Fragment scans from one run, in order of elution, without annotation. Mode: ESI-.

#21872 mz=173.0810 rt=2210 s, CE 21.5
mz 173.0810 intens 100
mz 111.0802 intens 42
mz 112.9842 intens 12
mz 59.0122 intens 11
mz 78.9531 intens 8
mz 127.1113 intens 8
mz 129.0905 intens 6
mz 156.8938 intens 6
mz 155.8856 intens 6
mz 129.0537 intens 5
mz 57.0330 intens 4
mz 76.9575 intens 4

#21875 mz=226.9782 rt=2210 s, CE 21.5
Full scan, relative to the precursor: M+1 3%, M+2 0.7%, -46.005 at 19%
mz 112.9843 intens 100
mz 68.9943 intens 7
mz 69.0185 intens 7

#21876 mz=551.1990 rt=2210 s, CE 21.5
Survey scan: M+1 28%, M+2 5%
mz 112.9843 intens 100
mz 68.9942 intens 11

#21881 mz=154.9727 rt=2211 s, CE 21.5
mz 112.9843 intens 100
mz 60.9856 intens 26
mz 68.9943 intens 19
mz 58.9900 intens 12
mz 154.9727 intens 2

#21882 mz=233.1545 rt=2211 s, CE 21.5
mz 233.1527 intens 100
mz 201.9401 intens 25
mz 138.9989 intens 23
mz 200.9394 intens 22
mz 112.9843 intens 7
mz 159.8927 intens 7
mz 157.8844 intens 6
mz 158.8923 intens 6
mz 188.9425 intens 5
mz 200.8665 intens 5
mz 201.8648 intens 3
mz 158.8831 intens 2
mz 83.0489 intens 2
mz 176.9424 intens 1

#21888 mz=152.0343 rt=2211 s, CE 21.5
mz 152.0343 intens 100
mz 70.9999 intens 8
mz 122.0362 intens 5
mz 70.9958 intens 4

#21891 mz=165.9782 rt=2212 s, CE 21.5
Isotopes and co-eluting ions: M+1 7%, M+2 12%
mz 165.9781 intens 100
mz 134.0059 intens 1
mz 57.9743 intens 1

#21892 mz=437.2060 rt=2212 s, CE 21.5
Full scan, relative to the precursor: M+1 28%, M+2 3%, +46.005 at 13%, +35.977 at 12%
mz 112.9843 intens 100
mz 68.9943 intens 9

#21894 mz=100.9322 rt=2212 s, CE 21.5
mz 100.9321 intens 100
mz 57.0330 intens 6

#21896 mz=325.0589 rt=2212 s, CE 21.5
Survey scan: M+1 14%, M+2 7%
mz 325.0590 intens 100
mz 162.0248 intens 29
mz 163.0325 intens 14
mz 112.9842 intens 2
mz 161.0158 intens 2
mz 291.9954 intens 1

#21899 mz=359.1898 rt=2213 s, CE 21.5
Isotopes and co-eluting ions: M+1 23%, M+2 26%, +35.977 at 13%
mz 70.9822 intens 100
mz 112.9842 intens 80
mz 233.1656 intens 63
mz 295.1804 intens 39
mz 56.0707 intens 20
mz 267.0822 intens 19
mz 66.0096 intens 15

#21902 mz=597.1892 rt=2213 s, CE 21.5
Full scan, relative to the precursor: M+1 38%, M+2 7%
mz 158.9744 intens 100
mz 69.0143 intens 82
mz 115.9196 intens 35
mz 100.9324 intens 22
mz 112.9842 intens 18
mz 69.0101 intens 16
mz 91.0204 intens 7
mz 183.2381 intens 4
mz 205.0624 intens 4
mz 548.5582 intens 4
mz 519.1747 intens 4
mz 98.9691 intens 4
mz 250.8692 intens 3
mz 221.8028 intens 3

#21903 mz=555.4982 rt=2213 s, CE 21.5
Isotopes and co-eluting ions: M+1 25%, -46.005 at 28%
mz 555.4979 intens 100
mz 463.4525 intens 4
mz 91.0205 intens 2
mz 112.9845 intens 2
mz 133.0682 intens 2
mz 213.1667 intens 1
mz 71.0283 intens 1

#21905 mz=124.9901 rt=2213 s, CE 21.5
mz 96.9586 intens 100
mz 124.9901 intens 99
mz 97.0276 intens 12
mz 55.9273 intens 11

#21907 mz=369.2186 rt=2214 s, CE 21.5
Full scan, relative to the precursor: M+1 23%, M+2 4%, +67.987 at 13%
mz 295.1815 intens 100
mz 233.1658 intens 72
mz 69.8987 intens 48
mz 232.9861 intens 18
mz 112.9841 intens 6
mz 226.7507 intens 5
mz 138.9996 intens 5
mz 289.7269 intens 5
mz 257.1878 intens 4

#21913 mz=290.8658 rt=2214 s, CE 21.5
mz 258.8757 intens 100
mz 164.8881 intens 12
mz 290.8651 intens 3
mz 112.9843 intens 2

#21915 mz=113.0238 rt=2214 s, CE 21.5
mz 68.9943 intens 100
mz 59.0487 intens 2

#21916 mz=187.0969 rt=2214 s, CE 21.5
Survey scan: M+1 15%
mz 187.0970 intens 100
mz 125.0959 intens 56
mz 159.8929 intens 43
mz 143.8978 intens 33
mz 158.8919 intens 29
mz 142.8972 intens 18
mz 115.9193 intens 7
mz 99.9245 intens 6
mz 116.9274 intens 5
mz 129.9351 intens 3
mz 143.0694 intens 3
mz 126.0991 intens 3
mz 168.8208 intens 2

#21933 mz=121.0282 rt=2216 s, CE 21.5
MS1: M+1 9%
mz 121.0282 intens 100
mz 70.8183 intens 18
mz 70.8214 intens 4
mz 73.5629 intens 3
mz 60.1841 intens 2

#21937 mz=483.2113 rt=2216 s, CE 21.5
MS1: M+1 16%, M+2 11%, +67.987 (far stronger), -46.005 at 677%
mz 158.9748 intens 100
mz 112.9841 intens 95
mz 115.9194 intens 31
mz 479.1480 intens 20
mz 397.4355 intens 19
mz 428.9351 intens 18
mz 52.9958 intens 17
mz 106.9841 intens 17

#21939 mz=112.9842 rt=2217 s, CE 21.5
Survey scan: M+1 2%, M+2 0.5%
mz 68.9943 intens 100
mz 112.9843 intens 10
mz 59.0488 intens 2

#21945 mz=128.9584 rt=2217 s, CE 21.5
mz 85.0281 intens 100
mz 61.9869 intens 37
mz 101.0227 intens 32
mz 107.9709 intens 28
mz 99.9251 intens 28
mz 88.9490 intens 22

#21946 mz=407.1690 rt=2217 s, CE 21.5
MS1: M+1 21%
mz 112.9843 intens 100
mz 69.0549 intens 64
mz 68.9941 intens 8
mz 403.4850 intens 3
mz 78.9229 intens 3
mz 266.9097 intens 3
mz 141.0618 intens 3

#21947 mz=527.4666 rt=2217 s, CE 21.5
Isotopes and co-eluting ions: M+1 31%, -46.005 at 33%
mz 527.4665 intens 100
mz 112.9842 intens 3
mz 212.9102 intens 3
mz 435.4186 intens 3
mz 241.9131 intens 2
mz 93.0163 intens 2
mz 91.0206 intens 1
mz 439.8699 intens 1
mz 199.8503 intens 1
mz 339.8302 intens 1
mz 215.9339 intens 1
mz 57.9145 intens 1
mz 95.9760 intens 1
mz 115.9197 intens 1

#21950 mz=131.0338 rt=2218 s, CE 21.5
mz 87.0436 intens 100
mz 70.9619 intens 64
mz 85.0645 intens 41
mz 131.0337 intens 39
mz 113.9248 intens 28
mz 97.1196 intens 13

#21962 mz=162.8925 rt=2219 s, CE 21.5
mz 162.8926 intens 100
mz 118.9913 intens 6
mz 119.0490 intens 3
mz 91.0209 intens 2
mz 71.0125 intens 1
mz 52.9439 intens 1

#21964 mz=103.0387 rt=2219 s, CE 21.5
mz 57.0331 intens 100
mz 59.0487 intens 26
mz 103.0385 intens 21
mz 59.0122 intens 6

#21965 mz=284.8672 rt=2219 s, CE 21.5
mz 252.8771 intens 100
mz 112.9843 intens 12
mz 158.8897 intens 10
mz 259.7491 intens 2
mz 135.9301 intens 2
mz 163.1553 intens 2
mz 227.9130 intens 2

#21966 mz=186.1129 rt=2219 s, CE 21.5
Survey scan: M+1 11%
mz 186.1127 intens 100
mz 125.0960 intens 55
mz 158.8920 intens 34
mz 142.8970 intens 18
mz 112.9842 intens 6
mz 99.9241 intens 4
mz 67.0653 intens 3
mz 170.0338 intens 3
mz 59.0123 intens 3
mz 104.0611 intens 3
mz 101.1273 intens 2

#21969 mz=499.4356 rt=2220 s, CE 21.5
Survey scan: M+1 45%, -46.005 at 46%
mz 499.4349 intens 100
mz 112.9841 intens 7
mz 407.3901 intens 4
mz 185.9213 intens 2
mz 198.2011 intens 2
mz 91.0202 intens 2
mz 362.8820 intens 2
mz 220.1679 intens 1

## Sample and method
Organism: Solanum lycopersicum
MS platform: Thermo Q Exactive Plus Orbitrap
Study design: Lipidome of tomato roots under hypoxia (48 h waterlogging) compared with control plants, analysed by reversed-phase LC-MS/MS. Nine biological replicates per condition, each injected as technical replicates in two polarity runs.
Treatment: control (no waterlogging)
Method: C30 reversed phase, negative mode
Extract: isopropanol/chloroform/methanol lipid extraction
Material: roots
Strain: Moneymaker
Project: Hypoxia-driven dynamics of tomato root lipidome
